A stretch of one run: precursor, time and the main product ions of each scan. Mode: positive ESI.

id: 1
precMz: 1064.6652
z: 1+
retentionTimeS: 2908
mz_values: [527.370,902.824,903.807]
intensity_values: [3,100,42]

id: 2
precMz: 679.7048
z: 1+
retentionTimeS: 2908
mz_values: [125.000,184.073,185.077,340.356]
intensity_values: [2,100,15,14]

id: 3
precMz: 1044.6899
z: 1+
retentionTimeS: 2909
mz_values: [105.973,106.893,134.828,158.008,176.027,214.201,337.652,352.132,539.801,583.209,722.456,860.179,882.581,1000.984,1004.666]
intensity_values: [32,37,30,33,36,35,33,28,36,33,36,32,100,45,46]

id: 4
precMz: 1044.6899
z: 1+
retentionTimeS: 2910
mz_values: [538.667,539.722,540.671,556.626,557.670,558.638,718.518,719.754,720.783,880.976,882.082,882.902,883.865,959.415,984.672,1009.308,1025.955,1026.887]
intensity_values: [5,8,14,46,100,90,10,24,29,4,30,74,11,3,3,2,2,13]

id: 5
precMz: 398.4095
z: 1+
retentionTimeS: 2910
mz_values: [97.101,111.044,115.889,117.017,128.070,213.054,237.086,282.314,338.377,348.325,354.374,356.388,368.388,380.388]
intensity_values: [10,4,3,3,7,12,4,4,41,3,9,100,7,53]

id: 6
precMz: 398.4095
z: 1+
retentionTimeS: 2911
mz_values: [199.061,281.309,285.324,299.136,300.102,312.363,338.314,339.242,340.304,352.329,357.391,363.416,367.746,370.450,371.378,380.375,381.325,390.303]
intensity_values: [9,3,3,64,5,4,14,8,3,6,5,8,3,9,4,100,40,7]

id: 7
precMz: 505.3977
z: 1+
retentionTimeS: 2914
mz_values: [283.251,315.212,339.372,347.367,379.457,401.436,406.675,415.386,417.470,421.472,429.526,431.310,445.540,469.485,487.577,488.755,496.292,497.180]
intensity_values: [12,4,5,7,5,6,4,5,6,6,4,9,10,4,100,19,9,13]

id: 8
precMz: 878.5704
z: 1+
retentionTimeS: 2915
mz_values: [287.002,513.529,538.978,615.634,623.587,679.557,726.633,773.670,793.677,813.176,818.934,820.859,834.806,843.710,848.501,849.735,860.629,861.626]
intensity_values: [100,17,9,11,12,15,14,11,15,9,12,16,14,12,9,14,35,41]

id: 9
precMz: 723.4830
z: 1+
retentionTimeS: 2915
mz_values: [113.060,122.889,133.086,135.926,146.982,184.073,236.131,286.306,370.785,373.008,382.377,460.150,500.482,539.427,540.474,567.586,612.966,664.466]
intensity_values: [3,3,7,3,21,30,3,3,3,11,3,3,4,3,100,3,4,36]

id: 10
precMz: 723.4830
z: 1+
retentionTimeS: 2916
mz_values: [184.166,540.662,625.687,663.570,664.575,665.534,666.483,704.776,705.600,706.666]
intensity_values: [3,4,5,9,100,7,2,5,21,14]

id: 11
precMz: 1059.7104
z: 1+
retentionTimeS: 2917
mz_values: [280.935,409.481,603.626,726.788,738.681,751.580,791.776,825.149,872.739,907.999,928.809,940.834,999.859,1000.673,1018.829,1041.805,1042.876,1043.657]
intensity_values: [49,46,59,81,48,52,68,45,57,71,53,47,63,48,46,100,66,41]

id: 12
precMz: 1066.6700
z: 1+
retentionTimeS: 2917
mz_values: [347.094,365.105,509.147,510.150,527.157,528.161,741.566,902.617,903.619,904.623,1066.676]
intensity_values: [2,2,2,1,4,3,3,10,66,41,100]

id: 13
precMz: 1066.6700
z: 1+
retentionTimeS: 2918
mz_values: [902.812,903.828,904.800,905.898]
intensity_values: [14,100,48,5]

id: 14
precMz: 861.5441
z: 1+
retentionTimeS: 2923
mz_values: [299.028,479.254,483.333,497.260,501.322,523.360,579.532,601.605,619.502,676.842,699.718,774.692,776.732,787.584,801.674,803.682,843.671,844.659]
intensity_values: [15,67,24,91,55,12,13,85,15,19,70,14,100,23,12,12,68,36]

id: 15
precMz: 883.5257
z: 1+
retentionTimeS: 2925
mz_values: [264.979,283.007,601.573,623.580,624.400,641.695]
intensity_values: [2,76,35,100,2,7]

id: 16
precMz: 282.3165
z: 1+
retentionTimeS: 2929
mz_values: [180.144,182.214,199.171,206.211,207.140,208.151,210.176,212.178,222.235,224.216,225.133,239.241,240.165,246.160,247.271,264.202,265.223,266.130]
intensity_values: [6,10,8,6,9,14,26,12,44,17,21,17,10,7,62,42,100,9]

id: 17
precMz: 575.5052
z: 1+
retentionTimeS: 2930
mz_values: [135.078,149.126,163.205,219.205,237.291,245.291,247.295,265.258,313.318,319.285,321.290,339.324,339.931,341.330,515.578,517.466,518.577,557.610]
intensity_values: [6,4,5,12,16,11,9,21,100,11,9,75,4,12,6,9,5,18]

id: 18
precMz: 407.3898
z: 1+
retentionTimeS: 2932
mz_values: [169.142,179.192,183.180,197.173,211.191,225.212,239.228,249.257,253.263,267.246,281.276,295.316,309.300,323.361,333.397,337.363,351.387,389.438]
intensity_values: [10,9,10,13,17,23,24,10,25,29,33,24,23,34,11,19,17,100]

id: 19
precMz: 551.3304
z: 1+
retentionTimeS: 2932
mz_values: [327.077,383.140,439.202,495.265]
intensity_values: [3,26,100,16]

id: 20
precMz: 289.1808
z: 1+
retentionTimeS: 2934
mz_values: [69.103,135.121,137.171,163.147,171.166,189.220,204.211,205.199,226.275,229.245,230.261,231.200,232.290,247.295,259.261,269.804,271.100,271.959]
intensity_values: [6,20,9,7,13,8,8,16,9,30,18,10,14,15,6,7,100,55]

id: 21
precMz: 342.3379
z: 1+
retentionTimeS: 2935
mz_values: [282.315,283.318]
intensity_values: [11,100]

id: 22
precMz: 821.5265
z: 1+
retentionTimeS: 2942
mz_values: [339.318,363.356,385.343,457.318,459.317,459.988,483.345,485.315,803.679]
intensity_values: [4,4,5,18,61,2,100,16,14]

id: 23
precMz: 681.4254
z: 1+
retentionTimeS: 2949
mz_values: [184.073,185.076,186.077,340.321,341.325,439.204,457.177,479.233,481.212,495.267,513.239,535.296,537.275,569.301,591.358,593.337,625.363,647.422]
intensity_values: [12,6,5,3,3,7,12,6,20,12,100,22,36,53,21,16,9,15]

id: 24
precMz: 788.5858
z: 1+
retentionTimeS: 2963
mz_values: [184.083,185.128,449.399,475.439,476.329,601.667,602.701,603.658,647.695,728.836,729.628,730.684,770.680,771.744]
intensity_values: [29,3,2,3,3,7,10,100,2,4,9,20,8,4]

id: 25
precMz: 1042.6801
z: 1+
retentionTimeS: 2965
mz_values: [536.577,537.666,538.618,556.674,718.702,862.693,880.908,1024.851]
intensity_values: [5,8,9,12,4,8,12,100]

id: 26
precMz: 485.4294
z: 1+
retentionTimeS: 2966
mz_values: [233.186,331.311,345.354,359.308,365.308,368.311,425.424,426.685,427.474,428.435,429.297,433.473,439.507,443.290,449.394,467.440,468.452,476.699]
intensity_values: [19,10,8,11,9,8,22,11,15,46,49,8,14,13,10,100,56,11]

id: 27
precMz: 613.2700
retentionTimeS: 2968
mz_values: [239.207,325.359,339.864,356.070,357.059,358.162,595.501,596.287,596.921]
intensity_values: [50,3,35,2,3,3,20,100,3]

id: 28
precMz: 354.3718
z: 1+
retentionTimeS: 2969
mz_values: [103.065,118.156,175.085,336.360,337.277]
intensity_values: [100,3,67,10,31]

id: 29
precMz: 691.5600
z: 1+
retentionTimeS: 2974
mz_values: [125.000,184.073,185.077,186.077]
intensity_values: [2,100,28,12]

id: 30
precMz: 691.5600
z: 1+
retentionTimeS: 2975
mz_values: [184.026,184.995,186.005,673.661,674.590]
intensity_values: [100,31,17,17,3]

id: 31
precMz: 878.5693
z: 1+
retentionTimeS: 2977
mz_values: [286.962,339.280,344.275,488.326,536.985,637.597,737.661,738.500,776.789,777.783,791.613,793.686,818.836,819.678,820.703,835.753,860.786,861.746]
intensity_values: [95,9,7,7,21,10,9,7,6,6,9,100,18,9,38,8,31,19]

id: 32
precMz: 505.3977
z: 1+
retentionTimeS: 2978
mz_values: [281.164,283.120,348.336,379.286,383.446,389.474,405.879,416.931,429.453,431.401,445.504,449.456,463.486,469.574,471.504,487.460,488.285,496.873]
intensity_values: [3,3,3,5,2,3,4,7,3,6,8,13,4,6,3,100,10,18]

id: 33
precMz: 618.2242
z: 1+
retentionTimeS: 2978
mz_values: [308.227,311.332,324.314,411.268,445.509,503.430,522.646,557.688,559.555,562.611,571.629,572.639,583.387,590.563,599.663,600.617,601.482,609.568]
intensity_values: [20,6,7,5,8,9,5,10,13,6,8,7,7,6,48,100,24,12]

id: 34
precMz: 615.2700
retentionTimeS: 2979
mz_values: [221.220,239.193,240.217,241.228,340.286,341.113,342.010,415.382,595.989,596.807,598.219]
intensity_values: [2,24,6,7,5,2,10,3,2,7,100]

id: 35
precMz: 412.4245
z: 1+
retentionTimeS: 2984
mz_values: [111.078,171.004,189.016,283.271,300.325,301.141,315.309,319.936,394.406,407.681]
intensity_values: [8,11,23,8,12,100,8,7,21,8]

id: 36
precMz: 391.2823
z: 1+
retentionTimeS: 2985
mz_values: [113.129,149.006,167.063,261.078,279.190,373.456]
intensity_values: [37,95,23,23,100,6]

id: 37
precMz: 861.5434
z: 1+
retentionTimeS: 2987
mz_values: [264.328,271.215,345.348,505.168,518.508,519.627,537.622,555.356,597.413,601.588,605.331,676.605,699.802,730.566,776.713,801.782,843.724,844.903]
intensity_values: [5,6,9,6,7,13,10,6,5,100,5,11,5,15,50,8,35,8]

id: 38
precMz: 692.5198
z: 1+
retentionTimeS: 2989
mz_values: [184.009,184.977,569.504]
intensity_values: [100,11,16]

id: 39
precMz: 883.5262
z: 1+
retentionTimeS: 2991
mz_values: [282.992,601.606,623.581,624.485,641.616]
intensity_values: [53,23,100,2,5]

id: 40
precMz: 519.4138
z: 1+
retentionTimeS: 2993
mz_values: [151.149,193.142,264.327,281.189,315.226,333.393,395.469,406.752,445.518,457.506,459.470,461.426,463.444,474.655,475.837,484.531,501.527,502.587]
intensity_values: [3,3,10,7,4,3,6,3,3,5,15,11,16,5,5,5,100,21]

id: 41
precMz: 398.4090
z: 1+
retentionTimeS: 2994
mz_values: [110.893,179.839,194.027,203.772,219.191,228.760,270.777,278.109,278.125,310.362,339.702,368.390,370.403,380.389]
intensity_values: [16,16,16,17,19,14,14,14,14,14,17,21,96,100]

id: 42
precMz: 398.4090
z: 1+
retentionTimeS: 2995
mz_values: [135.012,160.130,199.087,259.214,267.131,282.279,299.131,303.252,312.014,343.279,347.253,354.416,362.352,363.261,371.447,378.336,380.396,381.362]
intensity_values: [2,3,9,2,6,2,49,3,2,3,3,7,3,2,4,3,100,45]

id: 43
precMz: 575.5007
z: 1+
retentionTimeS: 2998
mz_values: [135.089,210.154,263.293,267.319,308.256,309.250,311.326,313.364,319.349,339.331,340.252,341.347,367.299,515.577,517.545,519.309,557.559,558.659]
intensity_values: [11,9,10,10,43,51,10,91,10,95,9,37,9,25,12,10,100,30]

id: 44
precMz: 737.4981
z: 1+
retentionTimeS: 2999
mz_values: [184.076,403.403,449.327,457.256,475.412,476.416,578.720,596.647,613.597,639.642,661.581,674.461,677.693,678.596,679.704,719.105,719.729,720.714]
intensity_values: [19,13,18,16,18,14,16,65,16,46,38,16,19,92,41,17,100,40]

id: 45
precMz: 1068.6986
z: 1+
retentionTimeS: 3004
mz_values: [564.681,582.609,583.487,744.565,752.640,906.670,1050.860]
intensity_values: [13,100,5,27,3,49,5]

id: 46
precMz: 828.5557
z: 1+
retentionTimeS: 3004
mz_values: [104.107,124.999,184.073,301.877,336.186,339.287,450.293,472.177,476.313,490.187,515.209,524.020,547.473,560.491,574.291,654.865,709.407,713.516]
intensity_values: [3,4,100,3,13,5,4,17,16,19,5,3,6,4,3,3,4,3]

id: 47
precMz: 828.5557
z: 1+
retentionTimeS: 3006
mz_values: [184.138,472.336,476.404,532.453,546.462,547.625,574.435,643.630,709.514,741.612,743.784,752.698,754.631,768.695,769.588,770.552,810.547,811.707]
intensity_values: [16,27,34,9,8,8,20,12,17,26,19,13,30,100,15,7,96,16]

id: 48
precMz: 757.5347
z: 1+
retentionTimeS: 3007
mz_values: [184.003,185.050,265.293,339.268,419.285,502.794,519.434,572.684,574.474,603.620,659.568,665.671,670.553,683.728,698.526,699.463,739.630,740.699]
intensity_values: [100,22,6,98,10,4,5,5,6,6,6,4,4,12,83,10,86,4]

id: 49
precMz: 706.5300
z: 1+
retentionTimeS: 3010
mz_values: [124.999,184.073,185.077,186.077,450.000]
intensity_values: [2,100,24,10,3]

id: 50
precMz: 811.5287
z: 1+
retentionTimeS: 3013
mz_values: [598.669,602.649,625.628,626.580,627.453,628.616,651.418,653.675,670.659,713.668,724.549,726.579,751.573,752.631,753.614,793.120,793.776,794.767]
intensity_values: [4,3,8,97,3,3,2,2,7,3,4,100,3,6,46,3,7,7]

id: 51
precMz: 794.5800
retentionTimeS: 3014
mz_values: [184.043,283.155,437.187,438.280,464.271,517.247,518.450,581.858,609.669,611.523,653.699,695.480,734.688,735.628,736.782,772.695,776.782,777.662]
intensity_values: [18,6,11,8,11,9,11,6,17,43,41,45,16,100,14,6,36,10]

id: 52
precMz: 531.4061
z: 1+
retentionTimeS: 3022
mz_values: [111.102,123.022,125.133,167.149,185.171,273.237,291.210,345.274,363.283,475.345,512.685,513.494]
intensity_values: [8,2,2,4,3,40,31,100,2,3,3,47]

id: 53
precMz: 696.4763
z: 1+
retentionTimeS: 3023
mz_values: [419.229,460.267,480.238,481.244,496.271,510.250,511.258,527.255,528.257,536.302,537.310,567.323,583.316,584.320,592.361,623.381,640.382,648.424]
intensity_values: [10,6,14,11,8,9,8,37,100,23,12,13,17,84,19,12,27,20]

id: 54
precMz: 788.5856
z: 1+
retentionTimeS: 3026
mz_values: [184.025,601.659,602.670,603.617,604.260,703.766,729.772,730.664,770.669,771.702]
intensity_values: [20,11,12,100,5,2,4,16,5,2]

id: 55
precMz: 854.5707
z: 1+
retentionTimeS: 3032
mz_values: [184.073,351.194,475.817,559.680,563.875,669.733,671.635,695.550,753.149,753.785,761.088,767.580,769.660,794.683,795.669,796.750,836.749,837.714]
intensity_values: [9,8,9,8,11,44,15,26,9,30,8,100,31,24,17,15,63,75]

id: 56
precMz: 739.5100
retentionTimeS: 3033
mz_values: [154.966,211.057,247.304,265.220,285.357,303.291,321.284,401.309,419.306,457.402,475.366,529.514,598.680,603.698,679.522,680.648,721.690,722.522]
intensity_values: [10,22,16,71,11,62,18,27,34,27,31,13,28,100,22,24,19,68]

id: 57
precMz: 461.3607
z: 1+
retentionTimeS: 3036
mz_values: [99.098,113.149,141.093,141.854,149.124,155.126,288.115,289.181,303.140,307.302,321.246,443.484]
intensity_values: [33,8,58,2,8,48,4,100,77,32,27,8]

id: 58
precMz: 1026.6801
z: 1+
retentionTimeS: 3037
mz_values: [264.313,520.647,521.611,522.642,539.646,540.630,683.741,684.732,846.898,863.815,864.757,1008.813,1009.825]
intensity_values: [2,13,12,17,3,5,3,4,11,4,8,100,4]

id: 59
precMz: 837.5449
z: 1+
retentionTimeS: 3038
mz_values: [475.382,499.374,555.245,577.689,581.495,647.646,648.806,651.737,652.754,696.644,706.591,752.594,778.806,779.725,802.547,805.680,819.553,820.590]
intensity_values: [17,22,13,33,15,11,16,10,100,32,20,64,23,38,41,13,59,28]

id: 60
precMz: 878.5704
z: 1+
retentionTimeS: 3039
mz_values: [184.028,302.125,419.402,455.317,518.486,536.656,606.744,631.773,707.868,721.408,784.900,786.772,818.870,820.795,825.040,835.053,860.728,861.664]
intensity_values: [18,18,20,21,23,22,25,17,24,24,50,25,16,36,21,17,62,100]

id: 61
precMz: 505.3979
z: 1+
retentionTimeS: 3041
mz_values: [195.138,213.216,239.270,283.124,305.338,323.322,389.436,405.652,431.424,445.478,447.431,449.472,469.746,487.568,488.348,492.910,496.938,497.719]
intensity_values: [4,3,3,9,4,3,4,5,8,9,14,9,6,100,5,4,12,5]

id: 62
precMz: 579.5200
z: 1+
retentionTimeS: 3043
mz_values: [123.113,135.181,137.131,149.114,151.137,165.131,239.284,240.294,247.298,248.290,265.311,266.303,267.248,321.360,322.318,323.337,504.696,561.718]
intensity_values: [9,12,9,8,10,9,52,45,19,21,100,89,19,38,50,9,31,9]

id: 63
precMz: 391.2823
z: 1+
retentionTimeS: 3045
mz_values: [71.062,113.065,148.999,166.978,251.060,260.258,261.120,279.138,373.268]
intensity_values: [13,32,100,22,2,2,20,100,6]

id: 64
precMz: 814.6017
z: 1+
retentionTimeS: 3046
mz_values: [184.052,185.003,448.462,475.416,476.334,573.457,627.722,628.617,629.654,673.665,702.870,721.537,738.845,754.821,756.610,779.662,796.784,797.654]
intensity_values: [76,5,6,7,11,4,8,6,100,7,5,5,6,5,25,5,27,5]

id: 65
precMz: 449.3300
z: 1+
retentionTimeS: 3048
mz_values: [99.108,109.146,123.145,141.115,142.099,241.091,289.186,290.198,291.206,308.231,309.304,389.296,391.471,407.502,413.461,431.458,432.471,433.238]
intensity_values: [10,8,10,28,14,7,13,60,33,12,16,13,24,6,13,100,13,7]

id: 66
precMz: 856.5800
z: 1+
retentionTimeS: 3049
mz_values: [436.989,448.289,601.619,640.679,655.677,662.903,670.420,671.667,681.838,741.041,762.546,780.562,796.748,798.714,802.608,821.949,838.593,839.737]
intensity_values: [7,8,8,7,9,7,8,23,8,7,7,12,7,17,8,11,100,28]

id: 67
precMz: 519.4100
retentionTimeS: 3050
mz_values: [142.132,151.136,171.222,193.131,207.191,265.131,281.031,335.328,432.530,443.106,459.452,461.385,463.410,483.568,501.466,502.264,503.119,511.004]
intensity_values: [3,4,3,3,3,4,4,6,11,4,9,6,7,9,100,13,8,3]

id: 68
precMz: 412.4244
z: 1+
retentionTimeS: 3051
mz_values: [189.015,248.238,248.256,282.315,300.325,301.140,326.380,351.328,357.441,382.405,384.416,386.133,394.402]
intensity_values: [16,4,4,11,100,73,8,5,5,8,8,5,26]

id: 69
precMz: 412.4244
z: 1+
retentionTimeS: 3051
mz_values: [191.167,195.111,217.035,300.321,301.095,313.082,323.352,338.408,340.883,352.276,354.294,366.416,367.400,370.297,377.333,380.415,394.319,395.316]
intensity_values: [4,4,4,86,42,4,4,28,4,16,7,10,16,5,9,5,100,46]

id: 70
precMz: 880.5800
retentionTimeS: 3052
mz_values: [287.007,437.719,568.433,569.342,620.849,625.544,638.750,680.818,732.708,744.560,820.755,821.699,822.771,824.709,845.555,858.750,862.951,863.757]
intensity_values: [100,12,10,52,19,8,11,8,8,8,14,12,22,15,7,8,26,19]

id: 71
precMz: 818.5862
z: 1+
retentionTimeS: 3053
mz_values: [463.338,516.500,619.655,633.712,635.582,636.554,643.848,655.564,718.713,731.071,732.245,759.540,760.754,762.445,788.022,788.961,800.728,801.698]
intensity_values: [15,8,9,76,100,19,9,7,6,10,7,27,12,8,7,7,52,17]

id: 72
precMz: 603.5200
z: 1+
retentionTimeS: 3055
mz_values: [175.161,206.255,244.176,245.272,265.294,271.313,272.270,313.312,314.325,315.294,316.218,341.380,342.356,343.350,545.471,547.549,585.533,586.504]
intensity_values: [3,3,4,4,10,4,7,61,93,59,3,52,100,72,4,2,11,4]

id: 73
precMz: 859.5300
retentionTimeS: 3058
mz_values: [264.987,282.982,577.596,599.595,603.392,617.680,841.811]
intensity_values: [2,100,40,47,2,6,2]

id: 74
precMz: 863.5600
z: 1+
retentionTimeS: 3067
mz_values: [283.008,284.031,285.059,371.443,499.213,503.596,525.370,581.501,602.654,603.559,678.723,732.241,778.701,787.706,803.780,805.745,828.688,845.719]
intensity_values: [17,12,13,11,12,10,17,47,15,70,14,17,41,25,21,15,11,100]

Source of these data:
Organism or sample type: Homo sapiens
Mass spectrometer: LTQ Orbitrap Velos
Study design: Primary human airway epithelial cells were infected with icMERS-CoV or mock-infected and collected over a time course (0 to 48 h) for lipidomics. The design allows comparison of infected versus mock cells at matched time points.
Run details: time: 48 h; material: primary human airway epithelial cells; method: lipidomics, positive mode, LTQ Orbitrap Velos, HSS T3 column; treatment: mock infection; extract: MPLEx chloroform/methanol, organic phase
Study: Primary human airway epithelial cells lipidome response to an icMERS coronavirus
